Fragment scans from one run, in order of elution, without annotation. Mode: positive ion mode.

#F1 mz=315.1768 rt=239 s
177.0878 [999]
207.0983 [399]
163.0722 [384]
58.0664 [263]
123.1165 [84]
58.0631 [83]
253.1397 [65]
239.1249 [54]
81.0709 [54]
297.0811 [47]
209.1141 [46]
140.1429 [40]
283.1483 [38]
178.0920 [37]
105.0332 [33]
102.0923 [32]
95.0863 [30]
216.1224 [30]
101.0231 [30]
198.1115 [29]
84.0818 [25]
241.1581 [24]
223.0958 [24]
208.1019 [24]
216.0651 [23]
119.0854 [21]
93.0707 [20]
159.1163 [20]

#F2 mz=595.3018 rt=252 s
337.1582 [999]
369.1842 [463]
249.1063 [342]
595.3013 [299]
338.1609 [85]
370.1870 [42]

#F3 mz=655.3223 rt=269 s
337.1583 [999]
217.0802 [667]
563.2751 [559]
249.1063 [538]
261.1063 [387]
369.1844 [349]
293.1325 [331]
531.2495 [217]
367.1687 [201]
595.3015 [148]
399.1953 [144]
279.1169 [123]
325.1584 [109]
593.2852 [104]
607.3019 [70]
338.1611 [67]
564.2780 [61]
187.0700 [58]
625.3096 [56]
207.0984 [54]
281.1321 [35]
177.0880 [34]
532.2549 [26]
370.1881 [26]
294.1352 [23]
250.1098 [23]
218.0834 [23]
413.2109 [23]

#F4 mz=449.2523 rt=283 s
449.2473 [999]
413.2295 [495]
107.0852 [486]
412.2892 [462]
95.0853 [397]
395.2198 [378]
119.0852 [329]
121.1007 [312]
431.2408 [300]
135.0800 [278]
177.0888 [275]
93.0696 [275]
81.0697 [274]
123.0800 [269]
109.1009 [250]
243.1375 [250]
149.0958 [230]
161.0956 [218]
217.1216 [215]
159.1163 [214]
133.1009 [202]
187.1111 [186]
183.1003 [183]
147.1164 [182]
173.0956 [181]
275.1265 [181]
207.0978 [178]
109.0645 [175]

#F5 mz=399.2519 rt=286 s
83.0489 [999]
133.1008 [795]
399.2544 [741]
121.1007 [487]
93.0696 [419]
95.0853 [403]
381.2408 [392]
107.0852 [380]
119.0852 [374]
55.0544 [350]
81.0696 [331]
147.1163 [328]
105.0696 [266]
157.1006 [260]
159.1163 [253]
173.1318 [241]
145.1009 [235]
171.1163 [223]
137.0957 [214]
149.0957 [214]
283.1689 [213]
109.1008 [205]
123.0800 [203]
135.1165 [183]
131.0852 [182]
363.2297 [181]
97.0646 [180]
215.1424 [177]

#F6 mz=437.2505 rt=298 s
419.2396 [999]
159.1164 [931]
177.1268 [802]
371.2202 [789]
401.2265 [770]
389.2307 [738]
81.0697 [697]
95.0853 [678]
107.0852 [641]
149.0957 [623]
133.1008 [594]
121.1009 [573]
315.1945 [557]
109.1009 [519]
109.0646 [501]
123.0802 [486]
147.1164 [467]
119.0853 [465]
93.0696 [412]
145.1007 [409]
173.1318 [408]
111.0802 [391]
207.1000 [376]
149.1321 [375]
171.1162 [373]
151.1113 [370]
297.1839 [368]
163.1112 [351]

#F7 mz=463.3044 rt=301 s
85.0645 [999]
463.3095 [922]
113.0593 [900]
445.2932 [826]
409.2721 [735]
267.1736 [664]
427.2820 [571]
285.1840 [530]
297.2202 [425]
214.1069 [317]
391.2617 [311]
426.2662 [265]
67.0542 [227]
444.2800 [215]
143.1062 [183]
123.0800 [178]
408.2586 [174]
387.2508 [170]
95.0488 [159]
121.1008 [156]
315.2312 [153]
446.2964 [151]
170.1169 [142]
249.1633 [141]
313.2151 [131]
410.2755 [129]
95.0853 [126]
107.0852 [123]

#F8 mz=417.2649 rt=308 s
417.2700 [999]
214.1068 [694]
83.0489 [599]
399.2528 [573]
93.0697 [533]
95.0853 [530]
119.0853 [447]
81.0697 [429]
107.0854 [423]
134.0960 [405]
133.1009 [401]
381.2415 [389]
121.1008 [370]
199.1114 [366]
161.1320 [357]
109.1010 [356]
159.1166 [351]
105.0697 [346]
143.0823 [297]
145.1008 [289]
173.1321 [286]
200.0913 [284]
147.1164 [281]
109.0647 [280]
171.1160 [271]
151.1113 [253]
135.1164 [250]
188.0550 [243]

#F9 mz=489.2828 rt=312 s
489.2868 [999]
247.1319 [749]
251.0904 [606]
471.2716 [510]
345.2047 [499]
127.0750 [491]
123.1164 [468]
165.1270 [413]
81.0697 [405]
189.0907 [389]
95.0853 [320]
109.0645 [304]
201.1268 [303]
327.1945 [297]
159.1163 [290]
83.0853 [267]
161.0957 [252]
453.2604 [252]
145.1009 [249]
95.0489 [248]
215.1065 [245]
121.1009 [242]
217.1217 [237]
219.1374 [234]
107.0852 [226]
191.1061 [216]
119.0853 [213]
93.0697 [211]

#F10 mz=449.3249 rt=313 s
431.3142 [999]
289.2154 [594]
283.2413 [562]
113.0594 [549]
85.0646 [502]
271.2050 [392]
253.1944 [357]
413.3036 [351]
373.2724 [266]
395.2931 [182]
432.3178 [182]
67.0542 [148]
109.0645 [127]
109.1009 [121]
95.0853 [119]
121.1009 [117]
95.0489 [116]
301.2515 [111]
143.1062 [111]
147.1164 [109]
133.1008 [108]
159.1164 [102]
123.0801 [102]
105.0697 [100]
135.1164 [100]
187.1477 [98]
125.0958 [97]
173.1319 [93]

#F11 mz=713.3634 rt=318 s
651.3271 [999]
337.1583 [562]
369.1842 [222]
652.3295 [173]
207.0983 [173]
177.0878 [161]
413.2104 [151]
261.1063 [109]
683.3523 [102]
280.2625 [59]
293.1323 [51]
338.1610 [47]
281.2657 [39]
305.1324 [35]
381.1844 [28]
273.1061 [27]
383.1997 [26]
619.3002 [24]
283.1506 [22]

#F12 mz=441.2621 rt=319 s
441.2586 [999]
121.1008 [312]
95.0853 [281]
131.0852 [281]
159.1164 [255]
81.0697 [255]
214.1069 [252]
381.2411 [242]
93.0696 [241]
171.1162 [240]
133.1008 [233]
85.0645 [222]
145.1008 [206]
107.0853 [197]
109.1009 [197]
105.0697 [194]
119.0852 [189]
173.0956 [186]
157.1008 [173]
215.1425 [169]
95.0489 [161]
147.1164 [160]
281.1514 [157]
161.1321 [156]
123.0801 [155]
173.1320 [155]
123.1164 [148]
67.0542 [144]

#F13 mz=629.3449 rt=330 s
207.0982 [999]
177.0877 [942]
283.1503 [615]
301.1607 [142]
253.1399 [52]
208.1015 [46]
269.1347 [44]
284.1530 [41]
178.0918 [34]
315.1765 [29]

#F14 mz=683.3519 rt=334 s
337.1583 [999]
369.1843 [203]
683.3524 [142]
338.1609 [86]

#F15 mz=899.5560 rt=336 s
899.5541 [999]
497.2861 [284]
465.2592 [52]
871.5583 [44]
498.2908 [35]
853.5455 [23]
881.5435 [23]
439.1913 [22]
758.4781 [20]
740.4640 [14]
823.4553 [11]
872.5605 [11]
859.4783 [10]
841.4630 [9]
466.2594 [8]
645.4327 [8]
854.5456 [8]
793.4510 [8]
425.2675 [7]
882.5482 [7]
436.2463 [7]
409.1854 [6]
744.4969 [6]
631.4146 [6]
532.3454 [6]
107.0852 [6]
437.1937 [6]

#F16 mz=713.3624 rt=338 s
337.1583 [999]
367.1686 [456]
369.1844 [258]
713.3628 [140]
651.3271 [96]
338.1609 [75]
368.1713 [46]
305.1320 [35]
683.3521 [30]
177.0876 [30]
207.0983 [27]
370.1866 [24]
261.1061 [20]

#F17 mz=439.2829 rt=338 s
439.2893 [999]
421.2730 [428]
173.0957 [417]
109.1010 [349]
95.0853 [339]
81.0697 [337]
161.1321 [331]
99.0802 [291]
71.0854 [256]
69.0698 [254]
121.1008 [250]
123.1165 [245]
107.0853 [231]
189.0904 [223]
93.0697 [218]
284.1757 [217]
83.0853 [212]
267.1736 [206]
283.1693 [195]
159.1165 [156]
403.2632 [155]
133.1008 [152]
281.1529 [152]
105.0696 [150]
137.0959 [149]
135.1163 [148]
111.0800 [145]
119.0852 [144]

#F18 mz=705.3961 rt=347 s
177.0878 [999]
207.0983 [892]
283.1504 [310]
301.1607 [57]
253.1399 [48]
208.1015 [45]
178.0918 [39]
377.2127 [28]
329.1913 [24]
284.1529 [23]

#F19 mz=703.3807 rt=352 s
177.0878 [999]
207.0983 [884]
283.1505 [343]
301.1609 [75]
253.1399 [61]
208.1016 [42]
178.0918 [39]
377.2131 [35]
329.1922 [25]
284.1533 [23]
269.1348 [21]

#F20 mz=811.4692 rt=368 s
365.1683 [999]
321.1788 [789]
366.1717 [121]
322.1822 [92]
62.9818 [62]
339.1888 [22]
362.2058 [21]

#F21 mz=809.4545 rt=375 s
365.1683 [999]
321.1788 [951]
366.1717 [116]
322.1822 [107]
62.9817 [101]
133.0232 [28]
339.1891 [26]

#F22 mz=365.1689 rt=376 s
321.1789 [999]
365.1685 [398]
62.9818 [214]
322.1823 [130]
133.0232 [51]
339.1894 [35]
362.2056 [32]

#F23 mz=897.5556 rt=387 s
452.2753 [999]
450.2598 [227]
453.2786 [150]
468.2703 [120]
236.0885 [105]
434.2650 [90]
257.1867 [40]
451.2630 [39]
218.0780 [21]

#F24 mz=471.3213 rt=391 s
408.2519 [999]
452.2677 [236]
409.2554 [144]
100.1100 [130]
453.2997 [113]
177.0879 [96]
281.1530 [95]
390.2416 [85]
165.0539 [77]
168.1016 [66]
69.0684 [64]
95.0835 [63]
81.0682 [60]
109.0990 [48]
325.1777 [48]
107.0835 [45]
214.1062 [44]
207.0985 [43]
398.1921 [40]
121.0990 [39]
97.0629 [39]
208.1181 [37]
429.3015 [37]
123.1144 [30]
83.0837 [29]
161.1321 [29]
364.2622 [28]
119.0834 [27]

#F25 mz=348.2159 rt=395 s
161.1319 [999]
261.1843 [659]
348.2189 [594]
288.1949 [543]
109.1009 [359]
303.1942 [336]
105.0696 [305]
330.2057 [296]
95.0852 [276]
119.0852 [250]
253.1582 [243]
285.1842 [218]
299.1631 [218]
189.1267 [211]
213.1269 [201]
171.1164 [183]
107.0852 [182]
321.2570 [174]
81.0697 [174]
271.1673 [170]
157.1007 [170]
147.1163 [166]
121.1008 [161]
270.1850 [161]
257.1527 [157]
187.1474 [150]
145.1008 [147]
225.1628 [146]

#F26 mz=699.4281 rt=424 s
324.1155 [999]
699.4264 [929]
398.3015 [288]
307.0891 [209]
303.2673 [172]
196.0575 [121]
123.0526 [110]
279.0943 [109]
325.1185 [74]
95.0852 [47]
399.3046 [42]
169.0580 [37]
100.1118 [34]
123.0801 [33]
210.1483 [33]
151.0476 [28]
140.1066 [26]
152.0313 [26]
228.1591 [22]
304.2711 [22]
196.1329 [20]

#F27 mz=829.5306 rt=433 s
325.1762 [999]
426.2601 [480]
326.1796 [112]
427.2633 [73]
366.2027 [38]
299.1970 [21]

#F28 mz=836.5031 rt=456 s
154.0258 [999]
430.2337 [467]
332.2572 [112]
431.2371 [54]
196.0364 [45]
217.1942 [37]
142.0260 [34]
98.0598 [34]
215.1786 [31]
163.1475 [28]
314.2465 [24]
187.1478 [22]
259.2049 [22]
81.0696 [20]
109.1007 [20]

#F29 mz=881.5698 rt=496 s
452.2753 [999]
434.2649 [222]
236.0886 [204]
453.2786 [146]
408.2495 [50]
257.1867 [36]
435.2681 [30]

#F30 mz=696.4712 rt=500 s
210.1481 [999]
100.1117 [884]
224.1637 [495]
228.1585 [470]
200.1638 [239]
242.1741 [214]
342.2259 [113]
214.1793 [94]
328.2104 [74]
569.3771 [70]
211.1514 [63]
225.1670 [34]
229.1619 [30]
469.3250 [28]
101.1149 [27]
166.0852 [26]
442.2783 [21]

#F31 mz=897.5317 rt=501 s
486.2534 [999]
509.2689 [553]
468.2465 [475]
879.5123 [411]
432.2052 [288]
504.2639 [278]
450.2186 [218]
396.1841 [177]
414.1986 [134]
880.5156 [131]
487.2578 [121]
413.1471 [101]
455.2251 [90]
510.2747 [85]
681.3380 [77]
491.2563 [74]
287.0289 [56]
286.0953 [55]
469.2558 [55]
394.1668 [51]
437.2135 [51]
825.4467 [47]
550.2936 [43]
296.0950 [40]
410.1692 [39]
454.1808 [39]
415.1570 [37]
527.2786 [35]

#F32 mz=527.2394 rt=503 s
287.0289 [999]
415.1634 [808]
413.1491 [539]
486.2135 [320]
414.1544 [260]
456.1905 [255]
504.2242 [226]
412.1407 [225]
296.0652 [187]
527.2420 [186]
416.1708 [170]
382.1308 [158]
448.1993 [154]
428.1359 [145]
226.0006 [143]
410.1224 [127]
454.1780 [114]
399.1310 [109]
451.1505 [101]
411.1333 [96]
398.1225 [91]
397.1177 [90]
385.1525 [90]
455.1808 [87]
408.1088 [85]
70.0595 [85]
453.1701 [71]
487.2169 [70]

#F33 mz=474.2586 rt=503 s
474.2574 [999]
229.0679 [241]
273.0576 [219]
62.9818 [81]
190.0833 [67]
456.2471 [63]
241.0677 [57]
173.0054 [49]
430.2318 [49]
432.1743 [48]
404.2155 [40]
434.2654 [35]
214.0809 [33]
403.2078 [29]
433.1777 [24]
77.9685 [23]
171.9975 [21]
214.1067 [20]
402.2003 [18]
268.1277 [16]
274.0612 [13]
198.9846 [12]
230.0715 [12]
457.2501 [12]
236.0882 [9]
412.2834 [9]
358.2369 [8]
431.2345 [8]

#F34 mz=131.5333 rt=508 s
111.0199 [999]
88.0040 [337]
97.0093 [267]
112.0175 [229]
86.0962 [103]
115.9637 [96]
89.0017 [72]
98.0069 [52]
100.0141 [42]
120.0254 [41]
91.0540 [39]
87.0038 [38]
110.0198 [36]
78.9988 [27]

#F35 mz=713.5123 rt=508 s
210.1483 [999]
100.1118 [624]
228.1588 [501]
224.1638 [370]
200.1640 [211]
242.1743 [171]
328.2108 [121]
696.4713 [106]
342.2260 [97]
211.1516 [68]
214.1794 [63]
569.3813 [54]
182.1535 [44]
229.1621 [34]
83.0489 [31]
697.4728 [26]
442.2798 [23]
469.3307 [23]
225.1671 [23]
455.3101 [23]
69.0698 [22]

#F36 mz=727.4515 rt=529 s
343.1867 [999]
299.1971 [917]
344.1900 [106]
300.2004 [96]
727.4518 [68]
340.2233 [38]
407.2545 [33]
325.1765 [25]

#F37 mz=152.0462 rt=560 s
111.0199 [999]
88.0040 [591]
97.0093 [288]
112.0175 [266]
89.0017 [143]
115.9637 [138]
133.9743 [84]
100.0139 [81]
138.9797 [75]
98.0070 [74]
110.0598 [63]
78.9986 [53]
117.9592 [37]
120.0251 [29]
116.9718 [20]

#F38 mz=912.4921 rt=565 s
484.2131 [999]
412.1559 [899]
502.2234 [573]
841.4415 [461]
912.4896 [458]
525.2398 [397]
501.2163 [306]
430.1665 [288]
410.1403 [233]
697.3105 [182]
485.2195 [181]
465.1306 [180]
440.1870 [158]
869.4723 [155]
842.4438 [146]
769.3850 [143]
412.2804 [136]
413.1599 [129]
408.1239 [117]
453.1824 [116]
288.0518 [114]
483.2060 [114]
270.0418 [106]
428.1505 [98]
482.1971 [98]
607.2437 [89]
503.2274 [84]
609.2981 [78]

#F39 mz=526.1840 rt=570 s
372.0733 [999]
300.0003 [862]
283.2623 [715]
485.1569 [699]
261.9848 [597]
243.9742 [578]
270.2785 [570]
373.0809 [494]
271.9700 [462]
413.0988 [440]
231.0307 [429]
390.0833 [422]
480.1512 [398]
342.0614 [329]
344.0781 [312]
526.1844 [299]
340.0468 [285]
236.0702 [273]
386.0517 [262]
462.1406 [250]
415.1138 [244]
374.0901 [228]
370.0576 [217]
392.0977 [217]
414.1067 [216]
266.9908 [214]
281.9896 [210]
285.0006 [206]

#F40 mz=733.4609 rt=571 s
184.0728 [999]
733.4612 [342]
299.1971 [234]
86.0962 [86]
631.4308 [80]
343.1869 [74]
124.9995 [36]
413.2643 [26]
300.2005 [23]
632.4321 [23]
109.1009 [22]
60.0808 [22]

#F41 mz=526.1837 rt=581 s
372.0728 [999]
299.9998 [766]
261.9846 [652]
243.9743 [595]
485.1561 [550]
150.0545 [514]
373.0792 [459]
390.0824 [423]
413.0986 [387]
271.9703 [374]
231.0306 [369]
344.0771 [345]
480.1522 [345]
342.0627 [330]
132.0442 [307]
526.1816 [305]
386.0525 [288]
462.1397 [284]
340.0467 [281]
272.0020 [276]
358.0566 [272]
270.2791 [265]
374.0870 [264]
281.9905 [248]
236.0696 [234]
266.9900 [227]
415.1155 [213]
226.0003 [210]

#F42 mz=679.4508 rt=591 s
299.1970 [999]
679.4508 [938]
343.1866 [650]
300.2004 [98]
325.1760 [75]
145.0967 [65]
344.1900 [64]
340.2233 [62]
337.2724 [44]
81.0697 [28]
95.0853 [23]

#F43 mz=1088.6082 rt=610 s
1088.6067 [999]
869.5213 [815]
797.4641 [595]
472.2624 [524]
883.5367 [434]
565.2828 [381]
811.4808 [348]
579.2989 [330]
725.4058 [279]
458.2471 [262]
637.3400 [207]
870.5252 [171]
739.4218 [148]
798.4700 [140]
419.1739 [134]
651.3550 [132]
454.2520 [124]
405.1584 [118]
593.3156 [110]
418.2150 [99]
884.5414 [83]
433.1901 [81]
400.2062 [72]
812.4832 [68]
198.1121 [67]
607.3322 [61]
566.2863 [60]
779.4539 [60]

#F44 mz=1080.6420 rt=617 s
579.2985 [999]
651.3553 [983]
472.2623 [481]
419.1738 [446]
883.5368 [400]
865.5257 [394]
633.3445 [334]
433.1896 [248]
652.3586 [167]
418.2150 [165]
580.3022 [125]
447.2052 [125]
793.4691 [125]
811.4786 [122]
884.5391 [107]
847.5149 [104]
866.5298 [96]
607.3298 [90]
362.1039 [73]
489.2163 [67]
400.2053 [65]
634.3487 [64]
581.3129 [63]
669.3669 [61]
461.2213 [57]
901.5495 [53]
473.2670 [50]
821.5000 [41]

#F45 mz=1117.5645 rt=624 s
898.4742 [999]
1117.5630 [911]
484.2129 [541]
412.1562 [518]
827.4251 [505]
470.1970 [464]
398.1399 [404]
502.2235 [378]
755.3666 [275]
488.2082 [262]
683.2946 [250]
525.2398 [243]
451.1135 [230]
899.4809 [201]
511.2248 [193]
465.1307 [182]
855.4581 [180]
430.1681 [169]
609.2552 [150]
501.2192 [137]
595.2538 [134]
487.2019 [134]
828.4242 [120]
416.1511 [119]
440.1880 [118]
593.2289 [117]
809.4147 [112]
880.4596 [110]

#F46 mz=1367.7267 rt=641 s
1367.7233 [999]
484.2125 [271]
412.1561 [209]
935.4799 [167]
502.2238 [156]
380.2184 [150]
921.4277 [149]
236.0886 [148]
525.2395 [106]
841.4404 [102]
951.4733 [81]
769.3859 [71]
524.2051 [70]
430.1674 [65]
410.1396 [60]
938.4346 [60]
877.4042 [60]
939.4369 [59]
697.3115 [59]
465.1290 [59]
1349.7161 [54]
434.2651 [53]
163.0233 [51]
912.4926 [49]
501.2176 [48]
952.4784 [48]
936.4845 [47]
440.1865 [46]

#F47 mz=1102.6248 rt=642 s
883.5371 [999]
811.4795 [889]
1102.6224 [748]
472.2626 [686]
579.2991 [557]
739.4224 [377]
651.3578 [260]
884.5424 [235]
812.4860 [188]
454.2515 [161]
419.1719 [127]
418.2155 [106]
793.4597 [97]
593.3163 [89]
649.3389 [86]
433.1890 [81]
198.1124 [80]
473.2665 [78]
740.4319 [78]
865.5241 [77]
526.3091 [76]
580.3029 [73]
607.3323 [71]
228.1228 [70]
400.2044 [69]
741.4388 [64]
522.2316 [60]
901.5499 [57]

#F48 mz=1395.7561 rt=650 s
1395.7531 [999]
484.2129 [180]
412.1563 [146]
502.2243 [116]
236.0889 [109]
967.4697 [96]
966.4622 [86]
380.2180 [85]
525.2402 [81]
841.4398 [69]
465.1309 [63]
501.2173 [59]
935.4833 [51]
163.0237 [50]
430.1675 [49]
410.1400 [45]
769.3840 [44]
912.4901 [42]
524.2041 [41]
609.2995 [40]
952.4824 [40]
485.2191 [39]
483.2047 [38]
965.4470 [37]
428.1510 [37]
697.3135 [37]
440.1869 [37]
951.4776 [35]

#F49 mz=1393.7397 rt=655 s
964.4460 [999]
1393.7400 [873]
965.4498 [316]
810.3475 [268]
236.0887 [239]
484.2120 [142]
412.1556 [137]
380.2183 [135]
769.3617 [134]
434.2660 [134]
464.2398 [109]
502.2232 [89]
739.2973 [82]
733.2714 [79]
935.4811 [74]
811.3478 [62]
524.2047 [59]
525.2391 [55]
946.4355 [49]
536.1691 [45]
452.2767 [43]
660.2961 [43]
963.4557 [40]
841.4432 [39]
912.4880 [36]
465.1306 [36]
770.3680 [36]
697.3146 [36]

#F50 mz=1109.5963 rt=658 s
465.1304 [999]
609.2581 [940]
412.1557 [750]
680.3082 [702]
501.2160 [531]
894.4798 [425]
912.4913 [420]
484.2130 [413]
637.2910 [344]
430.1664 [324]
483.2054 [269]
502.2233 [231]
440.1887 [208]
841.4401 [171]
438.1412 [165]
453.1833 [161]
421.1404 [150]
525.2386 [147]
610.2628 [134]
823.4300 [124]
410.1415 [122]
442.2021 [121]
485.2199 [114]
607.2462 [114]
364.0707 [111]
662.2994 [101]
596.2526 [98]
448.1269 [97]

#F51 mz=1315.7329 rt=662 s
898.4750 [999]
484.2127 [875]
412.1568 [803]
912.4908 [734]
502.2231 [457]
827.4274 [436]
525.2392 [417]
398.1391 [330]
501.2162 [324]
470.1975 [314]
913.4916 [288]
841.4384 [279]
430.1677 [276]
899.4763 [274]
410.1397 [209]
488.2087 [200]
465.1314 [200]
595.2838 [198]
755.3677 [185]
485.2165 [179]
440.1850 [172]
483.2054 [170]
886.4412 [169]
855.4590 [154]
683.2983 [151]
697.3054 [145]
880.4616 [142]
894.4783 [140]

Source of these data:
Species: Alternaria
MS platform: Q Exactive
Extract: ethyl acetate
Method: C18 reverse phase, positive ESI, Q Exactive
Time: 3 weeks
Material: fungal culture extract
Study: Chemical and Genetic Fungal Diversity
